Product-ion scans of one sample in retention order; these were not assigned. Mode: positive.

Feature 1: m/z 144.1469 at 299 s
113.8633 (464)
125.1475 (1000)

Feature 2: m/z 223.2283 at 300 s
105.1413 (45)
107.1018 (39)
109.1433 (125)
119.1002 (127)
121.1443 (35)
123.1411 (27)
133.0935 (77)
147.1698 (109)
149.1029 (30)
161.1002 (269)
162.1270 (40)
163.1486 (1000)
164.1593 (134)
165.1842 (26)
175.1345 (88)
177.1460 (38)
181.0707 (72)
181.2354 (28)
195.1896 (26)
203.1603 (801)
204.1542 (105)
205.0487 (75)

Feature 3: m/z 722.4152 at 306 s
413.2877 (21)
414.3239 (56)
558.3096 (38)
574.2661 (37)
575.3347 (41)
576.2767 (83)
577.3119 (55)
702.4468 (20)
704.4045 (1000)
704.8476 (26)
705.3776 (523)
706.4233 (105)
720.3438 (199)

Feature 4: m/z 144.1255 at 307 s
111.9592 (421)
114.9167 (28)
126.9905 (1000)
132.0184 (116)

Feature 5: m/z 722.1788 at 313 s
394.3202 (45)
395.3647 (25)
396.2941 (23)
412.3037 (88)
413.4059 (25)
414.3392 (424)
415.3264 (93)
574.3074 (189)
575.3920 (161)
576.3729 (1000)
577.3403 (313)
578.3521 (74)
658.9177 (22)
662.2562 (31)
662.5026 (20)
663.3051 (25)
690.9739 (21)
701.9978 (20)
702.3290 (84)
703.3329 (72)
704.4363 (409)
705.3821 (182)
706.3888 (87)
720.3964 (468)

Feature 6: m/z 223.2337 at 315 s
118.9245 (69)
119.1514 (101)
123.0840 (237)
133.1073 (196)
141.1788 (79)
147.1143 (429)
159.1781 (119)
161.0851 (257)
162.0750 (167)
163.1472 (533)
164.1355 (181)
165.0944 (572)
166.0775 (503)
167.0526 (77)
173.0635 (98)
175.1608 (759)
178.0713 (237)
179.1109 (253)
181.0647 (752)
185.1371 (99)
187.1538 (189)
187.9594 (127)
189.0537 (180)
191.1009 (296)
195.1285 (255)
200.9282 (268)
203.0661 (922)
204.1916 (106)
205.0898 (1000)

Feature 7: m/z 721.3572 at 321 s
394.2593 (98)
395.3354 (25)
396.2839 (50)
412.3346 (253)
413.3035 (97)
414.2999 (318)
415.2924 (73)
574.2976 (597)
575.2729 (204)
576.3069 (1000)
577.2889 (304)
577.4354 (49)
690.3536 (25)
703.5824 (20)
704.4135 (378)
705.4333 (168)

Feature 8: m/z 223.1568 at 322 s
104.0828 (82)
105.0809 (37)
107.1064 (59)
109.0762 (375)
119.1470 (56)
120.1365 (89)
121.1247 (65)
123.0658 (168)
125.0489 (103)
125.8344 (55)
134.1160 (28)
135.1147 (38)
147.1287 (81)
149.1718 (122)
151.0838 (32)
161.1325 (333)
163.1326 (1000)
164.1148 (140)
164.9690 (37)
165.1177 (29)
174.9627 (106)
175.1787 (34)
177.0844 (50)
178.0284 (27)
179.2306 (50)
181.0878 (389)
182.1503 (66)
185.0922 (62)
189.9905 (38)
202.9932 (231)
203.2460 (254)
204.0755 (73)
205.0142 (488)
206.0543 (40)
209.0217 (32)
220.9905 (34)

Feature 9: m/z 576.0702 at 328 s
171.1641 (97)
211.0711 (138)
223.1274 (64)
324.0651 (159)
326.2005 (182)
352.9740 (67)
380.2729 (118)
396.2139 (240)
398.2396 (125)
414.3087 (1000)
415.2931 (403)
432.1176 (75)
454.2109 (62)
461.3203 (97)
476.5463 (72)
493.8893 (61)
509.1075 (70)
527.5448 (93)
528.3046 (90)
530.1812 (62)
532.0932 (146)
533.2418 (61)
538.0913 (133)
540.1798 (69)
541.0851 (62)
544.0756 (84)
545.3314 (68)
546.1821 (195)
554.1403 (70)
556.0516 (204)
557.0889 (279)
558.0396 (190)
558.4179 (203)
559.1903 (172)
565.6753 (145)
574.2646 (303)

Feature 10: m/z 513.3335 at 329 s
171.1278 (25)
199.1216 (78)
226.9816 (25)
245.0805 (1000)
246.0783 (106)
336.1155 (36)
338.0744 (23)
355.1817 (64)
356.1094 (96)
357.0533 (45)
373.1053 (314)
374.0947 (52)
398.8655 (22)
412.1829 (22)
414.1917 (385)
414.6567 (192)
415.1449 (75)
419.2405 (28)
432.9840 (22)
438.9907 (22)
440.9612 (22)
468.0224 (25)
477.0662 (44)
478.7413 (26)
482.4767 (22)
482.8979 (22)
484.1636 (28)
485.7407 (32)
487.1572 (37)
494.0870 (78)
495.0182 (72)
495.5580 (23)
495.7266 (25)
496.0453 (29)
497.0158 (28)
502.5844 (22)

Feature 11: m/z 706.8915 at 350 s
367.2906 (21)
380.3293 (73)
381.2622 (26)
398.3541 (361)
399.2916 (69)
560.3359 (1000)
561.2935 (384)
562.3644 (83)

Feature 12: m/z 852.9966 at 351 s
380.3474 (28)
398.3576 (224)
399.3572 (59)
706.4191 (1000)
707.4044 (508)
708.3404 (84)

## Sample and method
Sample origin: Fungi
Instrument: amaZon X
Preparation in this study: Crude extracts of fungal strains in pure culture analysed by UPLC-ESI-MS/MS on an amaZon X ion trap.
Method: UPLC-ESI-MS/MS, amaZon X
Material: crude extract of pure fungal culture
Setting: root endosphere isolate
Study: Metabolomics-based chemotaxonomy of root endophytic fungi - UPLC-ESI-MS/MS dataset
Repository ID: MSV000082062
